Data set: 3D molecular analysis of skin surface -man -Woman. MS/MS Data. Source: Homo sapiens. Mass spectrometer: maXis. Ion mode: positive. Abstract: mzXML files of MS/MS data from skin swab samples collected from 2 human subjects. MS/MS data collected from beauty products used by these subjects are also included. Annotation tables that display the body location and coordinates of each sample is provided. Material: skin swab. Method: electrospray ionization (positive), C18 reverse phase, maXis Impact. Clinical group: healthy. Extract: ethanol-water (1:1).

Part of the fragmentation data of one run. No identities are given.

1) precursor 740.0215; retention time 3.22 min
158.9993 : 589
181.0497 : 548
219.0802 : 671
272.9003 : 589
309.0533 : 493
357.2152 : 507
382.1948 : 507
397.2052 : 507
397.2449 : 534
429.1566 : 589
485.3203 : 713
501.2034 : 699
569.2684 : 507
603.2062 : 589
643.8605 : 576
662.1627 : 507
681.4227 : 548
691.2504 : 534
723.1878 : 521
723.4360 : 1000
724.4354 : 1000
737.9694 : 767

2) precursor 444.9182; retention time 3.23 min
133.0644 : 803
135.0159 : 672
142.9829 : 819
157.0904 : 606
161.0611 : 590
173.1292 : 721
223.1462 : 787
233.7331 : 803
245.0732 : 672
251.1068 : 590
252.7810 : 918
257.0897 : 606
263.1397 : 754
266.1732 : 852
272.2104 : 688
273.0845 : 819
308.1060 : 639
343.1169 : 688
363.2169 : 1000
385.0831 : 967
407.2430 : 721
429.8041 : 803

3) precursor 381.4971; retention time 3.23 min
90.9837 : 285
133.0907 : 232
144.0792 : 261
166.0916 : 266
196.0823 : 246
221.1439 : 271
271.8197 : 261
276.1513 : 271
277.1013 : 242
277.1544 : 271
332.1201 : 246
362.2189 : 435
362.7163 : 357
363.2248 : 261
365.2107 : 242
370.7316 : 454
371.2291 : 251
373.2149 : 1000
373.7140 : 251
379.0807 : 237
379.1764 : 357
379.2146 : 237

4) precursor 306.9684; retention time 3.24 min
107.0870 : 284
107.8834 : 642
114.1033 : 418
159.0017 : 567
166.1647 : 627
181.0363 : 537
182.0337 : 791
195.0720 : 926
203.9882 : 507
209.1163 : 507
212.7726 : 358
221.0434 : 373
225.1068 : 702
247.0989 : 552
247.1302 : 418
272.2300 : 179
291.2473 : 403
305.1342 : 1000

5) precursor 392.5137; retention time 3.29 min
115.8555 : 570
133.0860 : 1000
166.0906 : 607
167.0357 : 532
167.0717 : 557
176.0877 : 620
186.1218 : 709
188.1063 : 671
209.0879 : 570
209.1195 : 583
226.9679 : 633
243.1540 : 797
298.1661 : 696
331.8283 : 557
350.0841 : 734
354.0781 : 646
355.1762 : 633
367.1916 : 620
372.8418 : 734
377.3458 : 544
384.2340 : 557
384.7400 : 734

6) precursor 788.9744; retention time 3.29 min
123.9408 : 840
177.1165 : 640
265.1680 : 880
315.1783 : 600
327.1287 : 820
351.2192 : 700
389.0773 : 780
395.2330 : 1000
413.2737 : 860
435.1725 : 640
499.1745 : 660
551.0978 : 740
560.5847 : 620
584.1271 : 700
607.8740 : 780
611.3282 : 800
617.1285 : 800
617.1977 : 920
677.1185 : 1000
694.2211 : 640
715.6890 : 960
785.4803 : 800

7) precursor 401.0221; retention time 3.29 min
75.9576 : 333
181.0687 : 348
197.0284 : 341
229.0533 : 303
243.1424 : 417
258.9953 : 318
284.1459 : 318
289.0850 : 424
293.0472 : 348
320.1653 : 417
343.0694 : 409
351.2117 : 364
356.1557 : 447
369.2346 : 424
373.0878 : 341
384.2392 : 402
384.7322 : 651
392.7562 : 523
393.2139 : 417
393.2492 : 356
395.2245 : 1000
395.7307 : 773

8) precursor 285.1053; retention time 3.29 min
100.9642 : 352
123.0474 : 288
135.1225 : 360
144.9674 : 352
151.0097 : 432
151.0489 : 344
153.0980 : 296
178.0102 : 336
179.9827 : 256
183.0126 : 376
188.0299 : 296
188.9780 : 376
224.1613 : 272
243.2324 : 272
245.1137 : 248
251.1261 : 304
257.0517 : 336
268.2002 : 384
269.1298 : 312
283.1517 : 1000
283.2274 : 272
285.1095 : 624

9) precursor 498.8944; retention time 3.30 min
99.0497 : 565
169.0530 : 637
180.0764 : 855
210.0904 : 681
221.0495 : 782
226.9317 : 724
265.1128 : 609
298.1416 : 652
303.1519 : 637
312.1294 : 580
336.3604 : 797
389.1398 : 681
398.1183 : 754
415.9885 : 681
428.9178 : 739
458.1430 : 652
471.7456 : 667
496.6812 : 927
497.1088 : 667
497.1792 : 1000
497.2404 : 580
497.3020 : 580

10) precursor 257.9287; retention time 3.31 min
121.1036 : 685
130.0856 : 629
145.1255 : 1000
170.0221 : 592
173.1083 : 889
199.9470 : 629
202.0546 : 852
219.0215 : 500
220.2130 : 722
221.1232 : 944
237.1533 : 352
256.2640 : 611

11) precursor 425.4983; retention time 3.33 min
95.0893 : 190
131.0725 : 194
144.0821 : 190
243.1546 : 198
254.1323 : 209
276.1516 : 190
295.6863 : 198
317.7057 : 236
327.1573 : 240
356.1367 : 205
373.2067 : 357
397.1459 : 194
406.2451 : 364
409.1772 : 205
411.2328 : 194
414.7566 : 1000
415.2616 : 399
416.8494 : 260
417.2414 : 702
417.7373 : 884
423.2291 : 302
423.9492 : 202

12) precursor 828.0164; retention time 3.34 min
175.0645 : 703
176.1167 : 719
228.2617 : 641
237.0123 : 672
273.1273 : 719
305.2240 : 641
361.1756 : 719
378.0588 : 797
486.0998 : 656
531.1961 : 844
546.1238 : 719
549.1519 : 625
555.2021 : 797
630.1587 : 625
680.6232 : 984
695.3536 : 672
732.6649 : 797
761.2402 : 641
789.2604 : 625
812.4688 : 625
825.2969 : 1000
825.9488 : 641

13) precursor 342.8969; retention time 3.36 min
99.0477 : 358
105.0336 : 422
108.0221 : 413
133.0691 : 349
137.0621 : 862
144.0750 : 404
145.0632 : 349
149.0961 : 349
151.0782 : 349
161.0638 : 349
163.0779 : 789
181.0491 : 1000
193.9510 : 404
217.9890 : 532
242.9406 : 468
249.9951 : 358
261.2259 : 504
294.0359 : 550
300.0829 : 395
301.0317 : 367
305.1790 : 523
340.7987 : 477

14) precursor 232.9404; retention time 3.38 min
111.9750 : 712
151.1883 : 847
158.9593 : 525
191.0739 : 729
203.1764 : 644
205.8602 : 627
214.8594 : 610
222.0597 : 1000
222.1042 : 339
226.7790 : 508

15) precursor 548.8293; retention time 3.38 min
131.0521 : 667
137.0633 : 603
181.0553 : 746
182.0501 : 699
194.8306 : 667
227.9223 : 619
270.9808 : 540
289.1222 : 587
309.9570 : 921
318.9629 : 857
321.1168 : 635
324.7359 : 540
360.9377 : 540
373.1185 : 1000
398.0073 : 571
477.8732 : 714
492.1078 : 778
526.5056 : 762
535.1852 : 587
545.4825 : 603
546.2823 : 587
547.2177 : 651

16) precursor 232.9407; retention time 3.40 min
143.9915 : 768
151.1051 : 339
153.0242 : 625
169.0601 : 571
169.1074 : 411
169.1255 : 625
169.1540 : 857
175.1489 : 875
183.0127 : 500
183.1231 : 107
188.9698 : 607
191.9662 : 1000
192.0710 : 1000
231.0849 : 750

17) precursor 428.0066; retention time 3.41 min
133.0898 : 797
155.1015 : 734
165.0381 : 750
168.0068 : 531
205.1499 : 812
221.1384 : 641
240.9781 : 1000
244.2701 : 578
248.1234 : 750
253.1802 : 766
255.9298 : 625
280.0736 : 734
305.1548 : 672
311.1249 : 562
325.1844 : 625
377.2006 : 953
384.7322 : 641
388.2299 : 547
389.3796 : 609
393.0008 : 531
411.1726 : 562
426.2928 : 609

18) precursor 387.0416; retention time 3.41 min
117.0710 : 101
150.9315 : 139
161.9516 : 179
163.0780 : 189
203.8522 : 98
205.1335 : 1000
205.1631 : 159
205.9373 : 98
206.1299 : 166
206.7692 : 91
233.0615 : 145
233.0828 : 122
236.0453 : 166
259.0081 : 91
271.1086 : 182
316.1648 : 152
335.2156 : 152
352.1522 : 98
353.2061 : 91
360.2572 : 179
371.2297 : 162
385.2164 : 135

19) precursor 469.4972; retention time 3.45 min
133.0872 : 321
163.1872 : 171
210.1106 : 197
221.1369 : 212
224.0987 : 182
232.1235 : 193
276.1503 : 197
282.1031 : 175
295.6869 : 201
317.7023 : 182
342.1925 : 201
427.1968 : 186
433.0825 : 190
449.2458 : 182
450.2730 : 208
458.7899 : 449
461.2641 : 1000
461.7631 : 573
462.0062 : 201
467.2967 : 474
467.6871 : 190
467.7943 : 190

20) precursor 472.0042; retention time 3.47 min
79.1098 : 419
102.0690 : 395
133.0851 : 1000
134.0925 : 411
155.1015 : 419
177.1129 : 879
197.0200 : 371
199.1193 : 984
200.1311 : 452
243.1531 : 524
265.1610 : 436
266.1670 : 403
287.1725 : 863
309.1855 : 436
311.1634 : 436
331.2050 : 379
421.5067 : 524
428.2546 : 403
431.8740 : 379
450.7571 : 379
469.2076 : 476
469.7727 : 403

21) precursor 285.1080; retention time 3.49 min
104.9806 : 1000
112.9246 : 589
117.0904 : 661
149.1301 : 768
152.0140 : 643
166.0597 : 714
185.0563 : 821
191.0628 : 518
215.1979 : 643
223.1256 : 571
239.1557 : 911
242.9872 : 929
243.2292 : 393
247.7754 : 375
265.2457 : 732
270.0120 : 518
283.1202 : 625
283.1504 : 589

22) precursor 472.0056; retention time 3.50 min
155.0966 : 500
177.1129 : 1000
187.0079 : 440
221.1354 : 650
243.1551 : 580
257.0995 : 430
265.1630 : 540
287.7129 : 490
311.1073 : 520
339.2062 : 490
355.2399 : 390
361.1078 : 440
405.1618 : 380
411.1428 : 470
413.2597 : 680
414.0872 : 580
450.2588 : 440
453.2493 : 370
455.1960 : 430
463.2048 : 540
469.2038 : 670
470.2798 : 560

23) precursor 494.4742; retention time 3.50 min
133.0873 : 459
168.0093 : 356
172.9514 : 315
199.0981 : 411
221.1354 : 658
229.9336 : 404
243.1511 : 322
254.1373 : 397
266.1638 : 384
274.9098 : 329
288.1823 : 342
309.7013 : 363
321.3665 : 411
355.2324 : 322
376.1538 : 390
381.0056 : 363
404.9856 : 336
483.2750 : 754
491.7502 : 370
491.7886 : 1000
492.2854 : 514
492.7928 : 363

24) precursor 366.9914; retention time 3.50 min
137.0586 : 549
154.9801 : 451
155.0866 : 451
196.9865 : 390
221.1147 : 463
221.1561 : 768
223.0989 : 500
233.1192 : 537
248.2236 : 427
251.1250 : 805
277.0554 : 683
284.2599 : 451
290.1010 : 610
309.1652 : 488
310.1673 : 549
322.0589 : 610
331.0168 : 463
331.1544 : 402
337.1787 : 476
350.2427 : 402
365.1444 : 512
365.1920 : 1000

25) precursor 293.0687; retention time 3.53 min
87.9141 : 146
90.0145 : 153
91.0730 : 104
112.9923 : 156
123.9807 : 142
139.0367 : 170
139.8992 : 125
142.1229 : 191
157.9022 : 188
160.1363 : 1000
161.1446 : 215
165.0892 : 184
171.1138 : 108
179.2150 : 111
181.0526 : 156
193.1591 : 139
214.0754 : 115
233.0857 : 128
243.1144 : 128
250.0829 : 163
273.2122 : 174
291.1221 : 184

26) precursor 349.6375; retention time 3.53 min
133.0875 : 737
151.1051 : 491
159.0973 : 596
189.0436 : 579
189.9476 : 702
235.0940 : 912
235.1218 : 719
245.1604 : 702
259.8478 : 702
280.2511 : 386
287.0887 : 667
287.1662 : 1000
289.0545 : 719
289.0951 : 631
293.1334 : 631
307.2266 : 719
307.2535 : 825
317.0110 : 895
333.2145 : 544
347.1582 : 737
347.2101 : 474
347.3213 : 544

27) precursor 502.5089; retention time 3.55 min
131.0429 : 523
131.0816 : 723
156.0421 : 738
189.9777 : 800
218.2681 : 662
239.1371 : 523
250.0611 : 584
276.1503 : 1000
283.1844 : 662
289.1389 : 831
293.8720 : 646
295.6897 : 677
315.0685 : 615
327.2473 : 831
336.0977 : 554
341.1329 : 815
364.8532 : 938
414.9581 : 662
474.2992 : 554
489.0439 : 584
494.2774 : 600
495.3044 : 539

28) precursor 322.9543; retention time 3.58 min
110.0396 : 500
116.8987 : 485
143.1091 : 618
184.0288 : 471
223.1343 : 647
230.0179 : 544
231.2782 : 735
232.1021 : 412
235.0524 : 515
243.1700 : 485
249.0172 : 927
258.9982 : 162
263.0719 : 191
279.0694 : 603
279.1093 : 544
289.7482 : 368
291.0335 : 294
303.1552 : 427
319.1580 : 574
321.1235 : 500
321.1711 : 1000

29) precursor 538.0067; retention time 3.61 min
101.0701 : 881
134.0925 : 643
177.1146 : 631
199.1232 : 536
221.1397 : 1000
230.1416 : 560
243.1545 : 619
297.1115 : 548
309.1758 : 595
381.2383 : 584
384.2322 : 703
445.1337 : 512
454.2619 : 691
457.4146 : 607
474.3120 : 524
498.5116 : 643
527.3089 : 536
527.8300 : 524
528.0266 : 512
529.3491 : 691
535.2444 : 524
536.2793 : 703

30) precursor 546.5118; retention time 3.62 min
115.0364 : 720
133.0874 : 735
177.1136 : 765
179.0656 : 603
210.1277 : 1000
219.0596 : 574
287.1693 : 632
320.1863 : 603
339.7228 : 676
340.2182 : 618
375.6750 : 618
397.2449 : 647
405.0532 : 706
414.9944 : 662
454.0329 : 618
494.2993 : 574
497.2771 : 647
526.5126 : 868
526.9525 : 559
529.2666 : 588
539.3268 : 574
544.2323 : 588
